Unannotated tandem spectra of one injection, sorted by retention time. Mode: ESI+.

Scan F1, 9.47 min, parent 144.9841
m/z 121.9660(999), 123.9640(46), 131.9609(107), 144.9814(332)

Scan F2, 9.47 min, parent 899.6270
m/z 87.0440(358), 158.9647(197), 226.9520(629), 352.8030(128), 362.9293(116), 430.9113(190), 849.5608(186), 878.5992(767), 879.1047(650), 879.5953(427), 880.0937(133), 880.9619(114), 895.6105(133), 899.6272(999)

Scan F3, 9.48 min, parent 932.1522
m/z 87.0458(28), 158.9638(44), 226.9520(78), 879.1255(32), 901.5981(261), 902.1008(207), 902.6095(177), 903.1093(36), 928.3750(29), 929.1606(51), 929.6758(65), 930.1830(46), 930.6273(188), 932.1514(999)

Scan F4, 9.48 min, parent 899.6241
m/z 87.0450(273), 158.9643(194), 226.9546(367), 430.9112(153), 841.5786(115), 841.9206(88), 849.5853(106), 850.0583(111), 878.5984(384), 878.8184(94), 879.1035(999), 879.5986(509), 880.1169(150), 899.6219(812)

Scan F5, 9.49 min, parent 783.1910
m/z 81.0328(123), 87.0437(162), 184.8890(107), 430.9219(148), 510.3163(107), 762.5056(269), 763.0118(125), 764.5071(151), 764.9716(109), 779.5253(194), 780.5239(251), 781.2174(121), 781.5259(198), 783.1950(999)

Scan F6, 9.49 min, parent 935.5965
m/z 226.9504(227), 430.9121(47), 879.0939(82), 901.6008(241), 902.1044(265), 902.6100(231), 903.1186(56), 931.1428(82), 931.5187(54), 931.6451(877), 932.1481(999), 932.6516(844), 933.1481(373), 933.6601(80)

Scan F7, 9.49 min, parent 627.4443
m/z 90.9767(301), 117.0878(447), 158.9615(283), 175.1355(452), 216.9213(228), 226.9534(999), 244.1633(269), 284.8169(265), 303.2075(201), 608.7373(301), 610.1459(201), 625.4070(429), 625.9003(333), 627.4362(196)

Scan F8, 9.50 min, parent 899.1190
m/z 87.0424(161), 158.9635(175), 216.9222(213), 226.9493(554), 430.9099(139), 842.2444(158), 849.5727(172), 878.6010(893), 879.0940(999), 879.5916(517), 880.1039(161), 880.6102(164), 895.1227(125), 899.1187(460)

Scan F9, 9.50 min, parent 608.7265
m/z 81.0318(87), 129.9898(75), 197.1140(60), 226.9486(192), 236.1638(66), 257.1662(96), 337.0789(81), 338.9420(66), 368.7483(64), 593.7430(62), 597.4137(85), 601.3929(68), 605.3961(121), 608.7281(999)

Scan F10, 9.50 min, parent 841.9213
m/z 158.9633(108), 200.9555(47), 226.9516(235), 233.1730(58), 305.8726(54), 430.9131(81), 438.2958(45), 619.3801(51), 784.1963(56), 795.5807(44), 820.5497(80), 821.0454(54), 840.2751(101), 841.9138(999)

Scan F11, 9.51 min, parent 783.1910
m/z 87.0446(146), 158.9630(88), 226.9487(171), 362.9214(77), 430.9132(91), 515.8817(68), 627.8792(58), 765.5325(67), 779.5295(150), 780.5117(97), 781.2139(135), 781.4651(68), 781.5342(153), 783.1921(999)

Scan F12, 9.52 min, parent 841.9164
m/z 158.9613(54), 216.9223(49), 226.9510(201), 344.9111(40), 362.9278(108), 371.2398(36), 498.8955(44), 566.8867(93), 702.8574(36), 783.8625(35), 806.5632(43), 839.9203(53), 840.2725(37), 841.9196(999)

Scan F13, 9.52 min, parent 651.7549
m/z 184.8878(168), 226.9471(97), 337.0061(86), 337.0549(84), 337.1025(999), 338.1154(131), 540.0292(82), 628.7623(612), 629.0920(353), 629.4420(380), 629.7201(136), 630.0941(125), 648.4407(390), 649.0410(95)

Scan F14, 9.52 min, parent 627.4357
m/z 90.9754(228), 117.0899(282), 157.1079(257), 186.1281(211), 200.9566(299), 215.1473(207), 216.9206(384), 226.9512(999), 294.9361(282), 353.7891(236), 354.8886(207), 420.8900(400), 488.7827(249), 625.3173(202)

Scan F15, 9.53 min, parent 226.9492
m/z 83.0842(20), 90.9763(999), 91.9805(22), 97.1032(24), 144.1013(47), 158.9637(514), 159.0790(24), 185.2099(22), 226.9506(22)

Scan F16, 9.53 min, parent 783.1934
m/z 124.0882(83), 157.1252(122), 226.9522(186), 243.9348(115), 252.8760(128), 362.9259(116), 478.8376(88), 763.8373(96), 779.5234(210), 780.5083(115), 780.5409(94), 781.2073(169), 781.5540(265), 783.1890(999)

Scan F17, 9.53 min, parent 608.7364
m/z 158.9662(390), 200.1258(324), 200.9514(866), 216.9218(495), 226.9447(533), 316.1398(362), 337.1059(381), 472.8952(371), 605.2101(438), 605.3674(999), 605.4159(571), 605.4600(362), 606.4229(371), 607.0892(333)

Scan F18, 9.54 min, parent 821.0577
m/z 158.9638(80), 184.8906(82), 187.1192(80), 200.9696(80), 216.9227(76), 226.9539(296), 420.8847(150), 447.8926(194), 785.5105(129), 787.0720(78), 797.5400(89), 817.0358(118), 818.5778(148), 821.0603(999)

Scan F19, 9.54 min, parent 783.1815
m/z 87.0454(125), 158.9642(77), 226.9502(118), 255.1534(69), 257.1613(59), 342.9695(66), 373.2437(59), 763.5203(81), 779.4830(112), 779.5314(59), 780.5052(140), 781.1693(71), 781.5355(227), 783.1912(999)

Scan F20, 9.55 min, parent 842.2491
m/z 87.0433(95), 226.9517(541), 362.9191(123), 430.9085(111), 566.9014(61), 783.1871(55), 783.5341(56), 807.0732(95), 820.5380(56), 820.5674(61), 822.1987(65), 839.9289(93), 840.2567(103), 842.2486(999)

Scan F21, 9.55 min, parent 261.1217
m/z 90.9770(999), 149.0584(480), 165.0779(557), 189.0928(307), 192.9336(403), 205.0473(365), 220.1680(538), 230.1344(480)

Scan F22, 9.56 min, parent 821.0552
m/z 158.9643(57), 226.9518(346), 344.9174(62), 362.9256(58), 379.9267(62), 769.0137(61), 797.5720(57), 798.0518(129), 798.5558(56), 816.0725(65), 818.0983(169), 818.5801(193), 819.0761(82), 821.0572(999)

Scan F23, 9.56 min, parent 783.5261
m/z 87.0455(220), 90.9769(121), 158.9660(158), 184.8883(203), 226.9532(514), 362.9213(99), 477.0241(130), 763.0103(127), 779.5199(110), 780.5144(205), 781.1924(130), 781.5311(138), 781.8581(209), 783.5330(999)

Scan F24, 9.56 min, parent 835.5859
m/z 158.9638(242), 175.1317(85), 186.1225(103), 200.9560(80), 226.9506(999), 244.1682(82), 313.2004(90), 362.9252(213), 409.2678(151), 430.9107(245), 566.8909(119), 783.5182(93), 783.6402(82), 835.5739(534)

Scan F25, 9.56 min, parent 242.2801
m/z 85.1020(99), 123.1174(41), 132.9896(34), 172.9807(32), 242.2827(999)

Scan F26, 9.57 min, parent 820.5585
m/z 157.1217(53), 216.9213(87), 226.9539(223), 651.8602(54), 785.5489(50), 797.5474(92), 798.0660(79), 798.5607(82), 816.5582(53), 817.0479(50), 817.0910(45), 818.0968(70), 818.5823(130), 820.5578(999)

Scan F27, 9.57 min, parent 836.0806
m/z 87.0464(103), 157.1240(87), 158.9617(378), 226.9527(999), 362.9234(398), 363.9155(105), 423.7993(90), 430.9137(262), 467.3096(83), 498.9014(161), 566.8911(145), 634.8826(101), 702.8560(165), 836.0859(507)

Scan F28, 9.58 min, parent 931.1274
m/z 117.0897(110), 200.9557(93), 216.9237(104), 226.1178(98), 226.9497(483), 430.9148(107), 849.5854(99), 901.5807(154), 902.0967(105), 907.6240(83), 909.1514(82), 928.1489(110), 929.1750(80), 931.1252(999)

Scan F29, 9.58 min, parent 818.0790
m/z 226.9469(143), 362.9346(78), 764.0380(73), 792.0540(76), 797.5491(181), 798.0134(78), 798.0621(109), 800.0411(76), 814.5450(999), 815.0417(613), 815.5452(630), 816.0436(169), 816.5447(132), 818.0900(116)

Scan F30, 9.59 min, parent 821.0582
m/z 158.9625(60), 175.9549(55), 216.9297(40), 226.9505(193), 420.8853(34), 515.8890(47), 763.8575(41), 769.0262(52), 797.5473(64), 798.0621(55), 800.0316(39), 818.0764(96), 818.5788(93), 821.0540(999)

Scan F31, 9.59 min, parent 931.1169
m/z 158.9666(76), 226.9484(239), 362.9265(73), 430.9097(72), 456.8518(61), 901.6048(72), 902.6158(70), 907.6160(98), 908.1124(132), 908.6144(113), 928.1255(78), 928.6458(105), 929.1473(63), 931.1205(999)

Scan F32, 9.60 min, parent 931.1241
m/z 87.0457(43), 158.9655(76), 216.9234(60), 226.9515(52), 901.5983(77), 907.6127(72), 908.1205(94), 908.6353(64), 909.1287(52), 928.1354(52), 928.6296(51), 928.6685(50), 929.1600(73), 931.1194(999)

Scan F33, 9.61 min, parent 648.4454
m/z 158.9631(123), 226.9565(243), 243.9417(77), 311.9351(82), 337.1042(701), 611.3975(106), 611.8928(84), 616.5754(80), 628.0687(142), 629.0967(209), 646.3922(125), 646.4205(243), 646.9188(253), 648.4385(999)

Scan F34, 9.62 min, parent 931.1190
m/z 87.0453(20), 226.9516(48), 362.9276(22), 624.8506(22), 879.6046(24), 901.5994(23), 907.6172(63), 908.1168(67), 908.6202(49), 909.1155(35), 928.1406(67), 928.6478(63), 929.1357(40), 931.1216(999)

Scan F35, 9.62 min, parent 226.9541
m/z 90.9490(29), 90.9763(999), 91.9826(32), 115.8861(20), 144.0983(22), 158.9632(164)

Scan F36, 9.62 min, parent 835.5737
m/z 158.9641(160), 226.9527(556), 362.9273(160), 429.2964(46), 430.9110(149), 496.3340(70), 566.8965(73), 612.9435(46), 634.8757(54), 670.4457(47), 783.1717(56), 833.0945(57), 833.5922(123), 835.5767(999)

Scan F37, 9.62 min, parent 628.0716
m/z 81.0292(88), 90.9772(200), 158.9627(198), 200.9496(60), 203.1245(61), 216.9249(102), 226.9508(472), 294.9369(143), 352.8002(66), 501.3240(69), 613.0677(186), 625.3937(63), 626.4222(85), 628.0801(999)

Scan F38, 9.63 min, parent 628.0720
m/z 87.0424(65), 90.9772(78), 120.1045(40), 158.9606(120), 216.9319(63), 226.9501(356), 229.1203(44), 337.0979(40), 362.9309(39), 420.8763(48), 625.0059(49), 625.3929(76), 626.4176(65), 628.0757(999)

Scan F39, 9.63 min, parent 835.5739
m/z 157.1015(65), 158.9614(173), 175.1295(66), 226.9505(467), 294.9351(67), 362.9268(177), 430.9085(150), 496.3376(88), 566.8845(61), 634.8849(57), 702.8672(79), 783.1890(59), 833.5906(70), 835.5768(999)

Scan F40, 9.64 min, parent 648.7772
m/z 184.8868(115), 226.9527(271), 242.9274(126), 247.8267(171), 337.1047(877), 338.1061(257), 612.1234(115), 628.0688(152), 628.4101(147), 628.7416(122), 628.7725(161), 645.4006(124), 646.4363(468), 648.7784(999)

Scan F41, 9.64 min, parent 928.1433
m/z 87.0444(285), 203.1273(171), 216.9166(109), 226.9531(468), 878.5916(115), 879.1098(137), 883.8321(113), 884.6146(149), 885.1150(259), 907.6104(999), 908.1177(645), 908.6043(408), 924.1185(119), 928.1461(593)

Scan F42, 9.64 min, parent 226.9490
m/z 90.9767(999), 91.9790(23), 158.9639(427)

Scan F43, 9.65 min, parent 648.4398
m/z 158.9619(37), 226.9479(41), 242.2826(34), 267.1762(35), 313.1866(34), 325.2152(40), 337.1034(235), 338.1073(38), 494.3336(34), 628.7582(42), 641.8980(37), 646.4349(90), 646.8901(55), 648.4421(999)

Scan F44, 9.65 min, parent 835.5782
m/z 157.1195(67), 158.9629(196), 226.9502(731), 362.9276(188), 430.9100(177), 447.2868(100), 498.8985(168), 566.8907(147), 634.8785(113), 783.5173(136), 833.1111(91), 833.2618(65), 833.6099(122), 835.5761(999)

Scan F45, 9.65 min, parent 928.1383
m/z 87.0443(275), 184.8884(287), 226.9493(758), 588.5594(191), 707.4573(170), 878.5992(315), 879.1036(263), 879.5991(160), 884.6273(165), 907.6228(858), 908.1210(595), 908.6181(555), 909.1063(148), 928.1473(999)

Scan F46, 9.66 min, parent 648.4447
m/z 117.0900(40), 215.1420(31), 226.9491(78), 337.0684(29), 337.1067(214), 338.1179(49), 628.0927(47), 628.4073(50), 629.0888(38), 646.4288(86), 646.4744(49), 646.7575(31), 646.9202(59), 648.4438(999)

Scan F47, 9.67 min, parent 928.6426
m/z 87.0434(400), 117.0905(142), 158.9619(151), 226.9504(692), 362.9207(142), 420.8857(149), 878.6033(193), 879.5828(154), 907.6164(934), 908.1164(999), 908.6221(494), 909.1075(333), 909.6218(137), 928.6445(761)

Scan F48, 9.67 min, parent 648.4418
m/z 158.9612(32), 186.1283(31), 226.9510(91), 243.9424(26), 305.8747(27), 337.1031(114), 338.1088(38), 628.0754(33), 629.7569(38), 641.4363(24), 646.4222(40), 646.8054(29), 646.9276(33), 648.4426(999)

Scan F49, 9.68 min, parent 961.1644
m/z 216.9206(124), 226.9555(436), 242.9209(73), 903.1383(76), 907.5962(65), 930.6190(386), 931.1234(408), 931.6230(280), 932.1202(182), 957.6620(104), 958.0032(130), 958.6905(75), 959.6340(252), 961.1708(999)

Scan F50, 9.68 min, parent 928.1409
m/z 87.0443(209), 203.1271(194), 226.9459(410), 255.1539(128), 362.9270(151), 878.5902(172), 879.0875(130), 885.1041(178), 907.6187(993), 908.1220(999), 908.6156(352), 909.1300(205), 924.1353(132), 928.1372(399)

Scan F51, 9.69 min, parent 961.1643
m/z 158.9628(70), 226.9508(160), 362.9210(38), 930.6213(274), 931.1201(254), 931.6256(137), 932.1337(45), 957.3347(45), 958.1987(52), 958.6213(35), 958.7003(38), 959.1957(67), 959.6486(208), 961.1691(999)

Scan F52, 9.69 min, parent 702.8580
m/z 90.9795(88), 158.9640(174), 226.9495(999), 227.9517(90), 362.9213(158), 365.1332(70), 430.9070(486), 566.8922(171), 648.1125(116), 648.7822(70), 698.9539(119), 699.4571(248), 699.9614(116), 701.1181(112)

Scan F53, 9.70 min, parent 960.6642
m/z 158.9620(39), 226.9495(155), 352.9015(36), 908.6036(39), 930.6155(238), 931.1261(157), 931.6177(146), 932.1498(92), 957.3068(50), 957.6587(78), 957.9874(36), 958.1627(41), 958.6739(80), 960.6610(999)

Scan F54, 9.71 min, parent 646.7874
m/z 90.9734(445), 161.0299(396), 175.1284(534), 176.1393(475), 215.1421(514), 226.9492(544), 243.9420(534), 244.1623(791), 252.8712(435), 267.8432(653), 337.0983(999), 520.5919(415), 582.1947(534), 644.0007(415)

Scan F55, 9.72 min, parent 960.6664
m/z 90.9773(62), 226.9520(200), 362.9263(39), 420.8867(48), 930.6254(142), 931.1332(156), 931.6290(110), 938.2979(46), 957.1537(46), 957.6615(53), 958.0038(39), 958.2080(54), 958.3350(52), 960.6661(999)

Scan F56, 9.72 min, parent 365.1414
m/z 90.9757(235), 121.0649(14), 158.9217(16), 158.9663(274), 202.8974(17), 226.9517(327), 227.9560(34), 228.9612(13), 264.9131(17), 298.9826(19), 308.0261(20), 363.1635(13), 363.2390(29), 365.1367(999)

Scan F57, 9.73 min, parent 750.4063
m/z 158.9641(83), 226.9519(275), 243.9432(123), 430.9037(68), 447.9045(129), 693.3518(199), 709.3813(999), 710.3853(591), 711.3749(560), 712.3765(228), 747.4979(106), 747.5453(79), 748.4998(97), 748.7001(64)

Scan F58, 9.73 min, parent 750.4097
m/z 158.9631(56), 226.9534(200), 331.1484(57), 362.9385(54), 447.8967(120), 473.1547(121), 693.3538(204), 709.3820(999), 710.3853(374), 711.3777(718), 712.3847(183), 713.4011(70), 747.4922(130), 748.5054(104)

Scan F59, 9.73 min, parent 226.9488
m/z 87.0992(21), 90.9765(999), 97.1037(26), 127.9842(28), 158.9631(404)

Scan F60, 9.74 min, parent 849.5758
m/z 158.9638(103), 226.9486(298), 243.9370(62), 563.3891(78), 807.9926(61), 814.5316(65), 815.5587(65), 816.0518(70), 826.5744(114), 827.0599(66), 827.5768(71), 845.5775(126), 847.6204(58), 849.5714(999)

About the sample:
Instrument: maXis
Run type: blank
Title: Danone fermentation study
MassIVE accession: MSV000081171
